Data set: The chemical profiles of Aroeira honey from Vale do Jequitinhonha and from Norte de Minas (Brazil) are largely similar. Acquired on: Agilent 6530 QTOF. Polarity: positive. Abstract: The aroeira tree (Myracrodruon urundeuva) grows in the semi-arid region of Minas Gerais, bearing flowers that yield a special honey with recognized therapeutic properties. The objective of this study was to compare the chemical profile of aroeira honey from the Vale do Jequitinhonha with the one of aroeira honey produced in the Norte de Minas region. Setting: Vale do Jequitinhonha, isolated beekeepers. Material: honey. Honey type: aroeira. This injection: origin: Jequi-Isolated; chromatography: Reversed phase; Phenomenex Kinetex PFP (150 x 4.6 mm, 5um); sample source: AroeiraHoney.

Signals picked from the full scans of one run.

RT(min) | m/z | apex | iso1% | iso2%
8.80 | 155.154 | 3.3e3 | 15 | -
8.80 | 499.142 | 2.9e3 | - | -
8.80 | 116.931 | 1.1e3 | - | -
8.81 | 152.902 | 1.2e3 | - | -
8.81 | 109.028 | 1.0e3 | - | -
8.81 | 299.103 | 9.5e2 | - | -
8.82 | 105.034 | 1.3e3 | - | -
8.82 | 283.065 | 1.2e3 | - | -
8.82 | 179.071 | 1.0e3 | - | -
8.82 | 266.128 | 8.8e2 | - | -
8.83 | 216.978 | 9.7e2 | - | -
8.83 | 356.154 | 1.8e3 | - | -
8.83 | 391.286 | 1.4e3 | - | -
8.83 | 127.073 | 1.1e3 | - | -
8.83 | 309.124 | 9.8e2 | - | -
8.83 | 307.151 | 8.8e2 | - | -
8.84 | 209.115 | 1.4e3 | - | -
8.84 | 151.114 | 1.4e3 | - | -
8.84 | 225.109 | 1.3e3 | - | -
8.84 | 259.111 | 1.3e3 | - | -
8.84 | 169.123 | 1.2e3 | - | -
8.84 | 158.155 | 9.4e2 | - | -
8.85 | 273.182 | 1.1e3 | - | -
8.85 | 943.997 | 1.0e3 | - | -
8.86 | 334.107 | 2.0e3 | - | -
8.86 | 105.039 | 1.7e3 | - | -
8.86 | 107.049 | 1.1e3 | - | -
8.87 | 329.173 | 2.1e3 | - | -
8.87 | 345.044 | 1.7e3 | - | -
8.87 | 253.028 | 1.3e3 | - | -
8.87 | 425.147 | 1.3e3 | - | -
8.87 | 441.296 | 1.1e3 | - | -
8.87 | 189.037 | 9.2e2 | - | -
8.87 | 148.989 | 9.0e2 | - | -
8.88 | 184.028 | 3.2e3 | 25 | -
8.88 | 135.044 | 2.6e3 | - | -
8.88 | 159.043 | 2.3e3 | - | -
8.88 | 254.953 | 1.9e3 | - | -
8.88 | 369.081 | 1.6e3 | - | -
8.88 | 223.001 | 1.6e3 | - | -
8.88 | 403.071 | 1.4e3 | - | -
8.88 | 431.070 | 1.2e3 | - | -
8.88 | 210.985 | 1.2e3 | - | -
8.88 | 399.125 | 1.1e3 | - | -
8.88 | 210.961 | 8.7e2 | - | -
8.88 | 300.979 | 2.8e3 | - | -
8.88 | 238.978 | 2.3e3 | - | -
8.88 | 170.030 | 2.3e3 | - | -
8.88 | 236.985 | 2.1e3 | - | -
8.88 | 315.157 | 2.1e3 | - | -
8.88 | 335.097 | 1.2e3 | - | -
8.88 | 193.016 | 1.1e3 | - | -
8.88 | 567.120 | 1.1e3 | - | -
8.88 | 345.148 | 1.1e3 | - | -
8.88 | 449.074 | 9.6e2 | - | -
8.89 | 118.981 | 2.9e3 | - | -
8.89 | 205.034 | 2.5e3 | - | -
8.89 | 208.991 | 2.1e3 | - | -
8.89 | 425.051 | 1.9e3 | - | -
8.89 | 225.034 | 1.5e3 | - | -
8.89 | 373.182 | 1.5e3 | - | -
8.89 | 147.983 | 1.5e3 | - | -
8.89 | 223.003 | 1.2e3 | - | -
8.89 | 401.076 | 1.0e3 | - | -
8.89 | 401.032 | 9.4e2 | - | -
8.89 | 141.001 | 9.4e2 | - | -
8.89 | 313.171 | 8.9e2 | - | -
8.90 | 264.979 | 1.8e3 | - | -
8.90 | 414.271 | 1.3e3 | - | -
8.90 | 104.107 | 1.1e3 | - | -
8.90 | 240.975 | 1.0e3 | - | -
8.90 | 124.040 | 9.5e2 | - | -
8.90 | 455.154 | 9.2e2 | - | -
8.90 | 355.131 | 9.2e2 | - | -
8.91 | 285.123 | 2.8e3 | - | -
8.91 | 116.070 | 8.9e2 | - | -
8.92 | 499.143 | 3.3e3 | 26 | -
8.92 | 305.153 | 1.5e3 | - | -
8.92 | 120.952 | 1.3e3 | - | -
8.92 | 175.119 | 1.0e3 | - | -
8.92 | 115.054 | 9.5e2 | - | -
8.94 | 105.035 | 1.5e3 | - | -
8.94 | 216.979 | 1.4e3 | - | -
8.94 | 233.135 | 1.2e3 | - | -
8.94 | 111.043 | 1.1e3 | - | -
8.94 | 130.065 | 2.8e3 | - | -
8.94 | 207.033 | 1.3e3 | - | -
8.94 | 140.957 | 1.1e3 | - | -
8.95 | 293.101 | 2.3e3 | - | -
8.95 | 347.123 | 1.4e3 | - | -
8.95 | 133.065 | 1.2e3 | - | -
8.95 | 333.148 | 1.1e3 | - | -
8.96 | 299.105 | 1.8e3 | - | -
8.96 | 365.103 | 1.2e3 | - | -
8.97 | 327.201 | 3.1e3 | - | -
8.97 | 128.143 | 1.3e3 | - | -
8.97 | 130.194 | 1.2e3 | - | -
8.97 | 151.076 | 1.2e3 | - | -
8.97 | 265.026 | 1.0e3 | - | -
8.97 | 161.059 | 9.9e2 | - | -
8.97 | 365.158 | 9.5e2 | - | -
8.98 | 129.054 | 9.9e2 | - | -
8.99 | 351.096 | 1.0e3 | - | -
8.99 | 118.065 | 3.1e3 | - | -
8.99 | 104.051 | 1.4e3 | - | -
9.00 | 117.058 | 3.0e3 | - | -
9.00 | 153.128 | 2.7e3 | - | -
9.00 | 128.051 | 2.0e3 | - | -
9.01 | 257.126 | 1.3e3 | - | -
9.01 | 104.048 | 1.2e3 | - | -
9.01 | 126.968 | 1.2e3 | - | -
9.01 | 255.089 | 1.0e3 | - | -
9.01 | 351.135 | 1.0e3 | - | -
9.02 | 121.064 | 2.8e3 | - | -
9.02 | 195.157 | 1.7e3 | - | -
9.02 | 221.116 | 1.2e3 | - | -
9.02 | 245.101 | 1.1e3 | - | -
9.02 | 325.070 | 9.9e2 | - | -
9.02 | 133.101 | 9.1e2 | - | -
9.03 | 122.966 | 8.7e2 | - | -
9.04 | 303.105 | 1.9e3 | - | -
9.04 | 218.117 | 9.9e2 | - | -
9.04 | 245.137 | 2.4e3 | - | -
9.04 | 261.112 | 2.0e3 | - | -
9.04 | 239.127 | 1.7e3 | - | -
9.04 | 315.157 | 1.3e3 | - | -
9.05 | 209.115 | 3.2e3 | - | -
9.05 | 126.968 | 1.3e3 | - | -
9.05 | 123.117 | 1.0e3 | - | -
9.05 | 141.003 | 1.0e3 | - | -
9.05 | 271.083 | 9.7e2 | - | -
9.05 | 111.046 | 9.6e2 | - | -
9.05 | 120.907 | 8.8e2 | - | -
9.06 | 299.065 | 1.1e3 | - | -
9.06 | 349.099 | 1.1e3 | - | -
9.07 | 263.140 | 1.8e3 | - | -
9.07 | 347.082 | 1.4e3 | - | -
9.07 | 243.942 | 9.3e2 | - | -
9.08 | 363.162 | 2.4e3 | - | -
9.08 | 141.958 | 1.3e3 | - | -
9.09 | 283.109 | 1.2e3 | - | -
9.09 | 140.960 | 9.4e2 | - | -
9.09 | 382.144 | 8.9e2 | - | -
9.10 | 299.102 | 1.9e3 | 22 | -
9.10 | 120.954 | 1.3e3 | - | -
9.10 | 351.091 | 1.1e3 | - | -
9.10 | 164.931 | 8.8e2 | - | -
9.10 | 284.106 | 1.3e3 | - | -
9.10 | 122.053 | 1.3e3 | - | -
9.10 | 161.063 | 1.1e3 | - | -
9.10 | 149.095 | 1.1e3 | - | -
9.11 | 285.124 | 2.4e3 | - | -
9.11 | 275.147 | 2.4e3 | - | -
9.11 | 161.059 | 1.1e3 | - | -
9.12 | 136.113 | 1.3e3 | - | -
9.12 | 347.119 | 1.3e3 | - | -
9.12 | 134.941 | 1.2e3 | - | -
9.12 | 267.120 | 1.1e3 | - | -
9.12 | 130.029 | 9.1e2 | - | -
9.13 | 344.135 | 1.0e3 | - | -
9.13 | 123.081 | 1.0e3 | - | -
9.13 | 365.108 | 9.6e2 | - | -
9.13 | 372.161 | 8.9e2 | - | -
9.13 | 216.125 | 8.7e2 | - | -
9.15 | 455.152 | 1.4e3 | - | -
9.15 | 366.117 | 1.1e3 | - | -
9.15 | 167.107 | 1.1e3 | - | -
9.15 | 199.028 | 9.6e2 | - | -
9.15 | 140.957 | 8.8e2 | - | -
9.15 | 223.097 | 1.5e3 | - | -
9.15 | 377.139 | 1.3e3 | - | -
9.16 | 309.124 | 2.3e3 | - | -
9.16 | 315.157 | 1.6e3 | - | -
9.17 | 121.029 | 2.9e3 | - | -
9.17 | 333.153 | 1.4e3 | - | -
9.17 | 261.133 | 1.2e3 | - | -
9.17 | 176.985 | 1.1e3 | - | -
9.17 | 120.952 | 8.8e2 | - | -
9.17 | 357.205 | 8.7e2 | - | -
9.18 | 100.957 | 2.0e3 | - | -
9.18 | 170.998 | 1.0e3 | - | -
9.18 | 133.102 | 8.9e2 | - | -
9.19 | 248.097 | 1.4e3 | - | -
9.19 | 414.268 | 1.1e3 | - | -
9.19 | 116.933 | 1.0e3 | - | -
9.20 | 109.102 | 2.4e3 | - | -
9.20 | 383.299 | 2.3e3 | - | -
9.20 | 249.093 | 1.9e3 | - | -
9.20 | 201.122 | 1.1e3 | - | -
9.20 | 323.110 | 8.7e2 | - | -
9.21 | 321.032 | 2.6e3 | - | -
9.21 | 172.101 | 2.2e3 | - | -
9.21 | 387.169 | 2.2e3 | 33 | -
9.21 | 253.052 | 2.1e3 | - | -
9.21 | 143.001 | 2.0e3 | - | -
9.21 | 541.223 | 2.0e3 | - | -
9.21 | 265.069 | 1.8e3 | - | -
9.21 | 478.233 | 1.7e3 | - | -
9.21 | 439.232 | 1.4e3 | - | -
9.21 | 267.064 | 1.3e3 | - | -
9.21 | 123.117 | 1.3e3 | - | -
9.21 | 399.256 | 1.2e3 | - | -
9.21 | 119.086 | 1.0e3 | - | -
9.21 | 263.132 | 1.0e3 | - | -
9.21 | 281.048 | 9.9e2 | - | -
9.21 | 127.007 | 3.3e3 | - | -
9.21 | 255.091 | 3.3e3 | 28 | -
9.21 | 271.064 | 2.5e3 | - | -
9.21 | 279.046 | 2.2e3 | - | -
9.21 | 181.107 | 2.1e3 | - | -
9.21 | 323.029 | 2.0e3 | - | -
9.21 | 111.081 | 1.9e3 | - | -
9.21 | 199.114 | 1.8e3 | - | -
9.21 | 469.187 | 1.8e3 | - | -
9.21 | 261.037 | 1.7e3 | - | -
9.21 | 243.024 | 1.6e3 | - | -
9.21 | 191.074 | 1.5e3 | - | -
9.21 | 509.173 | 1.4e3 | - | -
9.21 | 208.123 | 1.4e3 | - | -
9.21 | 111.012 | 1.3e3 | - | -
9.21 | 305.159 | 1.1e3 | - | -
9.21 | 469.137 | 1.1e3 | - | -
9.21 | 379.147 | 1.0e3 | - | -
9.22 | 239.113 | 2.9e3 | - | -
9.22 | 237.078 | 1.2e3 | - | -
9.22 | 105.034 | 1.1e3 | - | -
9.22 | 393.124 | 1.0e3 | - | -
9.22 | 114.953 | 9.0e2 | - | -
9.23 | 105.070 | 1.9e3 | - | -
9.23 | 353.302 | 9.0e2 | - | -
9.23 | 142.948 | 9.0e2 | - | -
9.24 | 147.057 | 3.2e3 | - | -
9.24 | 148.111 | 1.1e3 | - | -
9.24 | 223.064 | 1.1e3 | - | -
9.25 | 297.241 | 1.9e3 | - | -
9.25 | 152.904 | 1.4e3 | - | -
9.25 | 207.032 | 1.1e3 | - | -
9.25 | 211.080 | 9.1e2 | - | -
9.26 | 257.101 | 2.3e3 | - | -
9.26 | 289.129 | 1.6e3 | - | -
9.26 | 259.117 | 1.6e3 | - | -
9.26 | 109.072 | 1.1e3 | - | -
9.26 | 137.059 | 1.0e3 | - | -
9.26 | 258.113 | 3.2e3 | - | -
9.26 | 216.126 | 1.1e3 | - | -
9.26 | 188.075 | 1.0e3 | - | -
9.26 | 303.106 | 9.5e2 | - | -
9.26 | 162.111 | 9.1e2 | - | -
9.27 | 161.062 | 1.3e3 | - | -
9.27 | 336.107 | 1.1e3 | - | -
9.27 | 259.112 | 1.0e3 | - | -
9.27 | 284.111 | 8.7e2 | - | -
9.28 | 120.954 | 1.1e3 | - | -
9.28 | 273.182 | 9.7e2 | - | -
9.29 | 319.172 | 2.5e3 | - | -
9.29 | 139.074 | 1.6e3 | - | -
9.29 | 411.166 | 1.3e3 | - | -
9.29 | 141.959 | 1.2e3 | - | -
9.29 | 144.102 | 1.1e3 | - | -
9.29 | 179.070 | 9.5e2 | - | -
9.30 | 169.075 | 2.6e3 | - | -
9.30 | 285.123 | 1.6e3 | - | -
9.30 | 153.138 | 9.5e2 | - | -
9.30 | 469.131 | 9.1e2 | - | -
9.30 | 138.965 | 9.0e2 | - | -
9.30 | 367.069 | 8.8e2 | - | -
9.31 | 289.161 | 3.0e3 | - | -
9.31 | 169.077 | 2.3e3 | - | -
9.31 | 441.801 | 1.7e3 | - | -
9.31 | 271.085 | 1.6e3 | - | -
9.31 | 255.110 | 1.1e3 | - | -
9.31 | 133.102 | 9.6e2 | - | -
9.31 | 193.138 | 9.4e2 | - | -
9.31 | 127.073 | 1.3e3 | - | -
9.32 | 445.799 | 1.6e3 | - | -
9.32 | 313.120 | 9.6e2 | - | -
9.33 | 149.059 | 1.4e3 | - | -
9.33 | 102.946 | 9.0e2 | - | -
9.34 | 337.086 | 1.2e3 | - | -
9.34 | 245.079 | 1.2e3 | - | -
9.35 | 334.107 | 2.6e3 | - | -
9.35 | 391.284 | 1.5e3 | - | -
9.35 | 124.038 | 1.4e3 | - | -
9.35 | 216.979 | 1.4e3 | - | -
9.35 | 116.931 | 1.1e3 | - | -
9.36 | 279.160 | 1.4e3 | - | -
9.36 | 207.029 | 8.9e2 | - | -
9.37 | 217.101 | 1.8e3 | - | -
9.37 | 171.095 | 9.3e2 | - | -
9.37 | 317.115 | 8.9e2 | - | -
9.38 | 286.202 | 2.6e3 | 30 | -
9.38 | 191.002 | 2.4e3 | - | -
9.38 | 365.104 | 1.9e3 | - | -
9.38 | 251.014 | 1.3e3 | - | -
9.38 | 141.037 | 1.3e3 | - | -
9.38 | 111.043 | 1.1e3 | - | -
9.39 | 218.997 | 3.0e3 | 17 | -
9.39 | 249.024 | 2.1e3 | - | -
9.39 | 351.100 | 1.6e3 | - | -
9.39 | 161.060 | 1.5e3 | - | -
9.39 | 109.066 | 1.4e3 | - | -
9.39 | 265.022 | 1.3e3 | - | -
9.39 | 399.127 | 1.3e3 | - | -
9.39 | 139.076 | 1.2e3 | - | -
9.39 | 316.975 | 1.2e3 | - | -
9.39 | 147.984 | 1.1e3 | - | -
9.39 | 120.905 | 9.9e2 | - | -
9.39 | 151.077 | 9.6e2 | - | -
9.40 | 265.004 | 2.2e3 | - | -
9.40 | 153.030 | 1.2e3 | - | -
9.40 | 399.045 | 9.0e2 | - | -
9.41 | 107.050 | 2.3e3 | - | -
9.41 | 204.980 | 1.1e3 | - | -
9.41 | 204.010 | 9.8e2 | - | -
9.41 | 105.046 | 9.6e2 | - | -
9.41 | 371.169 | 9.3e2 | - | -
9.41 | 450.234 | 9.0e2 | - | -
9.41 | 111.092 | 8.6e2 | - | -
9.42 | 373.184 | 1.9e3 | - | -
9.42 | 305.154 | 1.3e3 | - | -
9.42 | 124.036 | 1.1e3 | - | -
9.42 | 284.115 | 1.1e3 | - | -
9.42 | 349.185 | 9.8e2 | - | -
9.42 | 133.099 | 9.6e2 | - | -
9.43 | 273.123 | 2.7e3 | - | -
9.43 | 371.228 | 2.1e3 | - | -
9.43 | 174.054 | 1.1e3 | - | -
9.43 | 104.108 | 8.6e2 | - | -
9.44 | 388.253 | 1.5e3 | - | -
9.44 | 345.152 | 9.3e2 | - | -
9.44 | 229.103 | 8.9e2 | - | -
9.45 | 317.111 | 9.4e2 | - | -
9.45 | 216.123 | 9.3e2 | - | -
9.45 | 485.163 | 8.7e2 | - | -
9.46 | 334.108 | 2.9e3 | 32 | -
9.46 | 176.071 | 1.9e3 | - | -
9.46 | 127.076 | 1.6e3 | - | -
9.46 | 270.088 | 1.1e3 | - | -
9.46 | 463.170 | 1.0e3 | - | -
9.46 | 290.103 | 8.9e2 | - | -
9.47 | 267.062 | 1.5e3 | - | -
9.47 | 313.120 | 1.1e3 | - | -
9.47 | 261.043 | 9.6e2 | - | -
9.47 | 388.133 | 9.1e2 | - | -
9.48 | 289.125 | 1.6e3 | - | -
9.48 | 303.143 | 1.8e3 | - | -
9.48 | 216.128 | 1.3e3 | - | -
9.48 | 166.960 | 1.0e3 | - | -
9.48 | 122.063 | 1.0e3 | - | -
9.48 | 112.007 | 9.5e2 | - | -
9.48 | 271.208 | 8.9e2 | - | -
9.49 | 305.156 | 1.6e3 | - | -
9.49 | 349.182 | 1.1e3 | - | -
9.50 | 425.153 | 1.1e3 | - | -
9.50 | 148.040 | 9.2e2 | - | -
9.50 | 288.139 | 9.2e2 | - | -
9.51 | 407.189 | 2.1e3 | - | -
9.51 | 158.060 | 1.2e3 | - | -
9.51 | 267.120 | 1.2e3 | - | -
9.51 | 170.995 | 9.6e2 | - | -
9.53 | 158.154 | 1.1e3 | - | -
9.53 | 111.091 | 1.1e3 | - | -
9.53 | 127.039 | 1.0e3 | - | -
9.53 | 139.075 | 9.5e2 | - | -
9.53 | 122.057 | 9.4e2 | - | -
9.53 | 127.073 | 9.3e2 | - | -
9.53 | 299.105 | 8.9e2 | - | -
9.53 | 307.078 | 9.4e2 | - | -
9.53 | 162.114 | 8.7e2 | - | -
9.54 | 188.071 | 2.5e3 | - | -
9.54 | 399.122 | 1.3e3 | - | -
9.54 | 136.111 | 1.0e3 | - | -
9.54 | 367.076 | 9.0e2 | - | -
9.55 | 337.090 | 2.0e3 | - | -
9.55 | 349.098 | 1.7e3 | 35 | -
9.56 | 382.148 | 1.3e3 | - | -
9.56 | 128.069 | 1.2e3 | - | -
9.56 | 474.196 | 1.1e3 | - | -
9.56 | 231.081 | 8.9e2 | - | -
9.57 | 347.126 | 2.7e3 | - | -
9.57 | 284.112 | 1.5e3 | - | -
9.57 | 446.793 | 1.1e3 | - | -
9.57 | 313.177 | 1.0e3 | - | -
9.57 | 363.110 | 9.1e2 | - | -
9.58 | 179.070 | 1.3e3 | - | -
9.58 | 120.045 | 1.3e3 | - | -
9.58 | 223.064 | 9.3e2 | - | -
9.58 | 421.169 | 1.3e3 | - | -
9.58 | 105.034 | 1.2e3 | - | -
9.58 | 443.802 | 9.9e2 | - | -
9.58 | 365.105 | 9.5e2 | - | -
9.59 | 172.041 | 1.4e3 | - | -
9.59 | 116.931 | 1.4e3 | - | -
9.59 | 348.132 | 1.0e3 | - | -
9.60 | 195.088 | 1.8e3 | - | -
9.60 | 371.166 | 1.8e3 | - | -
9.60 | 265.133 | 1.8e3 | - | -
9.60 | 303.138 | 1.6e3 | - | -
9.60 | 458.199 | 1.6e3 | 38 | -
9.60 | 110.071 | 1.5e3 | - | -
